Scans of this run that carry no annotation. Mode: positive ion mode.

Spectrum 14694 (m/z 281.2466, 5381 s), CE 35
minor (<20%): 122.8483, 133.0438, 138.9953, 151.1469, 152.8109, 155.0498, 165.0248, 169.0664, 175.1873, 183.0300, 188.9736, 197.1863, 205.1577, 207.2226, 211.0979, 221.2475, 223.2230, 239.2314, 250.1488, 264.8060. major (>20%): 245.2109, 263.2666.

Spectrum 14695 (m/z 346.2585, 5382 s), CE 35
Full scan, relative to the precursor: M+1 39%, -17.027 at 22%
minor (<20%): 119.1421, 147.0677, 151.0378, 153.0113, 168.7899, 173.0159, 179.1323, 181.0931, 209.1577, 213.2576, 237.2800, 255.1336, 261.0154, 269.1610, 275.3107, 293.3130, 297.0212, 301.2803, 310.2036, 311.0601, 315.0527. major (>20%): 227.1581, 279.1970, 328.1617, 329.2148.

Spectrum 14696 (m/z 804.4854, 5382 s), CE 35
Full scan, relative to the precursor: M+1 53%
minor (<20%): 373.4012, 374.1187, 375.3898, 418.1976, 420.0529, 503.5709, 505.8450, 522.2751, 611.1789, 638.1349, 684.4288, 685.5849, 700.4741, 727.4615, 743.5673, 751.3122. major (>20%): 683.4020, 787.2804, 788.2859.

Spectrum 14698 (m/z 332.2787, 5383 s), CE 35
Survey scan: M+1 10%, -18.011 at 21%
minor (<20%): 146.9461, 151.0454, 160.9651, 163.0244, 169.1538, 184.9962, 190.9902, 192.8351, 195.0630, 198.9491, 215.1377, 222.9833, 224.9863, 239.0544, 247.1838, 291.1270, 300.1169. major (>20%): 211.1998, 227.1776, 265.3069, 279.3036, 282.9672, 288.0080, 296.2803, 297.0996, 300.9474, 314.1884, 315.1368.

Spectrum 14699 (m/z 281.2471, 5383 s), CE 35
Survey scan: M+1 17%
minor (<20%): 136.9539, 147.1690, 154.9623, 161.1328, 169.0666, 174.9522, 183.0350, 189.0421, 205.2454, 221.2166, 223.1946, 224.9688, 253.1312. major (>20%): 239.1262, 245.2449, 263.1667.

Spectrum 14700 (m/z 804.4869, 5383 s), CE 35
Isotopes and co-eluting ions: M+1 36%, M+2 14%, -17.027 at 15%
minor (<20%): 296.0910, 309.2022, 353.1717, 373.3942, 393.2385, 401.1485, 445.3588, 448.2537, 460.7427, 462.9590, 523.1414, 550.1766, 594.2433, 595.3323, 596.3944, 612.3851, 640.5119, 648.9906, 683.3757, 684.2496, 759.4450, 764.4393. major (>20%): 787.3649, 788.3143.

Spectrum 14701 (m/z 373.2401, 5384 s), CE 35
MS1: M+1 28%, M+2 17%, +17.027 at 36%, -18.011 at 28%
minor (<20%): 144.9010, 148.8400, 157.1430, 167.1052, 172.9906, 185.0237, 200.7728, 203.0458, 225.0390, 233.1144, 235.1577, 239.1527, 243.1359, 247.1994, 251.0786, 263.3232, 265.0519, 304.9766, 308.1307, 309.0324, 311.2537, 315.0876, 324.0790, 325.6809, 327.2413, 341.3163, 342.2004, 356.2504. major (>20%): 160.9786, 279.2686, 281.2321, 331.8934, 337.1696, 338.1456, 354.7432, 364.2705.

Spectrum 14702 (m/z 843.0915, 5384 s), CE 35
minor (<20%): 533.4745, 677.4684, 753.2278. major (>20%): 538.2258, 625.3878, 757.9060, 772.4376, 798.3875.

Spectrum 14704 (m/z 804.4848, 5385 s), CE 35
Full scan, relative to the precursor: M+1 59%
minor (<20%): 249.1241, 356.9854, 373.2177, 401.2065, 549.1910, 595.3619, 683.3926, 743.3378. major (>20%): 787.2957.

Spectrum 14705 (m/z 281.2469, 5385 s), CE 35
minor (<20%): 95.0626, 133.0181, 150.9750, 162.9855, 167.1778, 168.9520, 175.1668, 183.1520, 193.1319, 196.9688, 205.1310, 211.1360, 219.2449, 221.0657, 224.9400, 239.2451, 249.9294. major (>20%): 223.1989, 245.2936, 263.2101.

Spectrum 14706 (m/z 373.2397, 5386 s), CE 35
minor (<20%): 169.0470, 170.9689, 174.7881, 241.3018, 265.2217, 271.2103, 273.2028, 279.2767, 283.1619, 307.6635, 317.2737, 327.3185, 338.2726, 339.1819, 356.3438. major (>20%): 281.2397, 337.1523, 355.1970.

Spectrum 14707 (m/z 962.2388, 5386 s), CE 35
major (>20%): 800.9536, 907.3117.

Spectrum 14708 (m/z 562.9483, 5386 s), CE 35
minor (<20%): 169.1893, 235.2417, 269.8420, 296.7996, 312.2526, 323.3874, 341.2718, 413.0345, 498.9334, 501.2565, 503.4869, 505.4809, 509.1269, 524.6255, 525.5745, 531.1959, 532.6740. major (>20%): 164.9852, 287.1752, 317.2729, 407.0652, 415.4522, 424.9644, 446.3429, 469.8239, 474.6535, 488.2055, 495.3179, 512.9895, 516.0922, 517.4066, 527.3418, 543.8369, 544.7229, 545.4399, 546.2997.

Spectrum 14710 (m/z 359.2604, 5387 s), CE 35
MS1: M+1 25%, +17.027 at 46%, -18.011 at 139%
minor (<20%): 247.1687, 265.2704, 323.2151. major (>20%): 251.1877, 341.2294.

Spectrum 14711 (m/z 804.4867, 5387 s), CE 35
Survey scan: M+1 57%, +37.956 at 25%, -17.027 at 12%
minor (<20%): 353.1238, 373.3094, 595.4034, 602.3297, 683.3668, 762.6292. major (>20%): 787.3661.

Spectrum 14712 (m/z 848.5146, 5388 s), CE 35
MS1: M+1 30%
minor (<20%): 232.2480, 275.2738, 309.1972, 329.0380, 360.1254, 373.2747, 403.2158, 417.0677, 441.3657, 484.3065, 504.4255, 592.1277, 592.8383, 611.3101, 644.2580, 675.9720, 715.4601, 727.0964, 740.0984, 787.1591, 802.2029, 804.5637. major (>20%): 830.9695, 831.5833, 840.4118.

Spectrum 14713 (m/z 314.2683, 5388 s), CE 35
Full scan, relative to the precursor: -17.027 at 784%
minor (<20%): 272.8489, 279.0669, 283.0441. major (>20%): 296.0695, 297.1917.

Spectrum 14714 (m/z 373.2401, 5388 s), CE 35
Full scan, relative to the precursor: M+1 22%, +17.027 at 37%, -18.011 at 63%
minor (<20%): 117.1573, 155.1391, 187.2264, 265.2525, 269.3295, 274.1248, 279.3308, 281.3374, 295.2493, 296.0723, 319.2709, 332.1061, 337.2712, 339.1893. major (>20%): 355.2038.

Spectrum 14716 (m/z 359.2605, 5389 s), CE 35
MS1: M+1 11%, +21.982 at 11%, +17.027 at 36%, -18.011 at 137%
minor (<20%): 247.1382, 265.2704, 315.3007, 323.3613. major (>20%): 251.1982, 341.2804.

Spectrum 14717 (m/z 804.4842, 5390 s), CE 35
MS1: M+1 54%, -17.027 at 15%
minor (<20%): 370.2877, 373.0848, 505.2661, 595.3679, 683.2805, 716.2489, 786.6580. major (>20%): 787.3818.

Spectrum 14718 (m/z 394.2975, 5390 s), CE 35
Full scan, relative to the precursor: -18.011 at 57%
minor (<20%): 127.0882, 168.8779, 171.0121, 172.9902, 227.1797, 240.2374, 277.9994, 297.9161, 315.1591, 327.1545, 343.6952, 345.3382, 347.0717, 350.3873. major (>20%): 309.1283, 313.3834, 341.3396, 349.4181, 352.3042, 376.1885, 377.1023.

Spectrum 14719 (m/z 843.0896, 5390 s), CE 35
major (>20%): 529.5521, 590.6188, 711.6225, 769.2596, 823.7909, 827.7859.

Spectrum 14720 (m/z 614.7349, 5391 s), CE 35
minor (<20%): 211.1078, 221.8277, 265.2159, 314.2206, 327.0671, 425.4340, 454.4632, 541.6462, 547.6119, 552.8510, 565.5550, 591.5604. major (>20%): 155.8468, 201.0291, 309.2524, 311.7065, 429.0739, 457.1392, 477.3463, 537.5073, 551.2964, 568.1652, 578.5544, 597.2381.

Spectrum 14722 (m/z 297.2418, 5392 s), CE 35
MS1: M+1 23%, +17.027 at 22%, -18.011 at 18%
minor (<20%): 197.0812, 221.1491, 237.1812, 257.1253, 278.7068. major (>20%): 239.2170, 279.3167.

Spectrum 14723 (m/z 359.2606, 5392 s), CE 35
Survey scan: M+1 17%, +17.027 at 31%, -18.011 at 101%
minor (<20%): 173.1563, 187.1590, 265.2984, 315.2451. major (>20%): 251.2289, 341.2469.

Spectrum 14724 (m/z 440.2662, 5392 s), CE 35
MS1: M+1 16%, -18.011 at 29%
minor (<20%): 146.9828, 156.8615, 175.0192, 187.0103, 212.1500, 223.0297, 241.0622, 244.9872, 253.0507, 262.9609, 283.2916, 300.0524, 312.9984, 324.2696, 326.8908, 338.2822, 339.3217, 340.4032, 346.4102, 348.2971, 353.3067, 369.3265, 371.0795, 372.8891, 380.2234, 384.3145, 385.9251, 386.9819, 389.0189, 389.7402, 397.2514, 413.1001. major (>20%): 404.8206, 422.1546, 423.3605.

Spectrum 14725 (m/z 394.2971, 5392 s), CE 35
minor (<20%): 146.9247, 149.1425, 177.0059, 214.7760, 251.0771, 270.8487, 279.3092, 285.1483, 293.1310, 306.3258, 309.1278, 329.3751, 332.2576, 342.8754, 365.8891. major (>20%): 140.1378, 184.9470, 202.9396, 237.1458, 314.2870, 335.3740, 345.3125, 363.1797, 376.2242, 377.0253.

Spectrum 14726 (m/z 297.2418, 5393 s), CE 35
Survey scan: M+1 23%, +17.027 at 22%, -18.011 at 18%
minor (<20%): 122.9003, 196.8936, 198.0689, 212.1216, 237.2646, 239.1252, 240.1328, 256.2849, 258.1285, 279.1194. major (>20%): 280.2386.

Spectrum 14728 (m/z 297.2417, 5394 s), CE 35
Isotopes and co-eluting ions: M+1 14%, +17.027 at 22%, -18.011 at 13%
minor (<20%): 138.9850, 196.9715, 211.1316, 221.1931, 225.1898, 237.1196, 261.2357. major (>20%): 239.1417, 279.2608.

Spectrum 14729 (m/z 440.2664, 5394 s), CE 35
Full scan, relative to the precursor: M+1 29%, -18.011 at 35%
minor (<20%): 149.0996, 171.1542, 189.9127, 191.1390, 196.9641, 201.1600, 215.0140, 216.9037, 237.2432, 241.2542, 257.1492, 264.2759, 281.1918, 294.2621, 313.0070, 326.1115, 346.3369, 348.2709, 354.3677, 357.2627, 372.7982, 387.3718, 391.1385, 394.0992, 399.2968, 406.1770, 409.4943. major (>20%): 185.1779, 261.2809, 353.2679, 404.9935, 422.1961, 423.1051.

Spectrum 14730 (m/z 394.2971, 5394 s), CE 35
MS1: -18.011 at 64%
minor (<20%): 139.0044, 140.9729, 185.1489, 186.8374, 193.0828, 240.2349, 292.2585, 302.1416, 309.6731, 312.9574, 327.2172, 344.8906, 348.3338, 352.9267, 358.3036, 359.2531, 360.3781, 377.2074. major (>20%): 259.1788, 323.1681, 332.0642, 341.2304, 363.2346, 376.1757.

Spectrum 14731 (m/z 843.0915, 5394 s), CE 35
minor (<20%): 297.2891, 572.3163. major (>20%): 495.3751, 778.3963, 779.7659, 837.5107.

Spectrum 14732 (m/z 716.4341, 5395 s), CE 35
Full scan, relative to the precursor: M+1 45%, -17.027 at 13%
minor (<20%): 417.1486, 529.3460, 595.2224, 681.3926, 698.2491. major (>20%): 699.3456.

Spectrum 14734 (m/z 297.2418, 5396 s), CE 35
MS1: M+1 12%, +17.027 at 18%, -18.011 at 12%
minor (<20%): 196.9994, 221.1789, 225.1425, 237.1288, 255.2439, 256.9442. major (>20%): 239.1066, 279.1868.

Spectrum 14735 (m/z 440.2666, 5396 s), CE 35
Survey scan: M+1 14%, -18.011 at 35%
minor (<20%): 134.9514, 141.1658, 149.0959, 153.0572, 156.8908, 161.0474, 171.1458, 187.0667, 202.0932, 205.2640, 209.2519, 248.2331, 255.0988, 280.9765, 283.3123, 312.1758, 318.2035, 327.2202, 330.0780, 338.2942, 339.2389, 350.8206, 367.0446, 373.0423, 386.9196, 391.3897, 393.3296, 394.2185, 399.3396, 409.1272, 424.3555. major (>20%): 353.3364, 405.2035, 421.7122, 422.4752, 423.3178.

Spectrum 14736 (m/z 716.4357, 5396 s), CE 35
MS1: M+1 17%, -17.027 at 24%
minor (<20%): 415.3109, 417.1325, 507.1531, 590.8301, 595.2827, 698.1910, 709.3743. major (>20%): 699.3154.

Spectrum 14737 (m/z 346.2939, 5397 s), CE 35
minor (<20%): 108.9007, 122.8726, 127.0314, 151.1692, 152.8628, 161.0402, 164.8742, 166.8708, 179.1656, 181.1468, 188.1176, 194.2453, 195.2404, 207.2113, 209.1005, 211.2072, 213.2212, 222.9423, 227.0751, 233.2355, 237.2012, 239.1147, 245.0211, 249.9456, 255.2451, 286.1662, 287.3075, 293.3380, 296.9649, 299.9795, 305.3145, 311.2343, 315.0724, 327.6821. major (>20%): 328.3005, 329.0780.

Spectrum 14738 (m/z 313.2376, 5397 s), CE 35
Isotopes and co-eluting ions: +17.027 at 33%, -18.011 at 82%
minor (<20%): 255.2822, 264.9176, 272.9912, 279.0771, 283.1864, 291.8915. major (>20%): 295.9282, 297.1803.

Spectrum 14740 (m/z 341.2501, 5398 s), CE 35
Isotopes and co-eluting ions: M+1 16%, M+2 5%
minor (<20%): 301.2049, 307.2710. major (>20%): 325.2099.

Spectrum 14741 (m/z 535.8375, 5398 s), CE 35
minor (<20%): 285.0646, 308.3738, 407.4335, 473.4054. major (>20%): 183.1571, 319.0817, 367.0129, 385.2108, 405.2033, 433.3988, 446.9851, 488.8705, 505.1136, 515.0046, 517.4708, 518.5545.

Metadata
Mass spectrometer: LTQ-FT (Thermo Fisher Scientific)
Run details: a blank or control run
Dataset: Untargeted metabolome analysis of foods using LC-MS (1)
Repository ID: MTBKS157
